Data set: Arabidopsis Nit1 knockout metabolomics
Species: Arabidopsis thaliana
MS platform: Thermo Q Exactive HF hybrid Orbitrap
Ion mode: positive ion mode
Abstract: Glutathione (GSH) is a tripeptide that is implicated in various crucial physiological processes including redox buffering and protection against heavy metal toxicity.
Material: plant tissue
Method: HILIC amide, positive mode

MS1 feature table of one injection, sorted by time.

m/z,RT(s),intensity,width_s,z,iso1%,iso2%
163.0755,58,1.6e6,2,-,-,-
167.1069,58,1.5e6,4,1,11,-
468.9675,58,1.3e6,2,-,-,-
216.1596,58,1.3e6,2,-,-,-
92.0370,58,1.1e6,3,-,-,-
217.1072,58,3.6e6,2,-,-,-
332.2799,58,2.2e6,2,-,-,-
183.0782,58,2.2e6,2,1,6,-
169.0861,58,1.9e6,2,-,-,-
234.1338,58,1.7e6,2,-,-,-
191.1796,58,1.1e6,2,-,-,-
205.0975,59,5.1e6,2,1,11,-
177.1487,59,2.1e6,2,1,12,-
179.0639,59,1.6e6,2,-,-,-
191.0817,59,5.3e6,2,1,11,-
181.1337,59,1.2e6,2,-,-,-
179.0851,59,9.3e5,2,-,-,-
73.0649,60,2.1e6,1,-,-,-
422.3745,60,1.1e6,2,1,31,-
131.1068,60,6.7e6,2,1,6,-
201.0660,60,1.9e6,2,-,-,-
256.2274,60,1.1e6,2,-,-,-
169.1225,60,9.1e5,4,-,-,-
225.9782,61,1.7e6,2,-,-,-
107.0703,61,1.5e6,1,-,-,-
248.1140,61,1.4e6,2,-,-,-
116.0530,61,1.4e6,2,-,-,-
258.1337,61,1.3e6,2,-,-,-
109.1013,61,1.2e6,2,-,-,-
554.5148,61,1.1e6,2,1,33,-
149.0599,61,9.5e5,2,-,-,-
197.1174,61,9.4e5,4,-,-,-
291.0800,61,9.0e5,2,-,-,-
117.0911,61,8.9e5,2,-,-,-
180.1596,61,6.1e6,2,1,8,-
184.1334,61,4.4e6,3,1,9,-
272.0543,62,3.8e6,2,-,-,-
256.0803,62,2.0e6,2,-,-,-
266.1521,62,1.7e6,2,-,-,-
250.1782,62,1.3e6,2,-,-,-
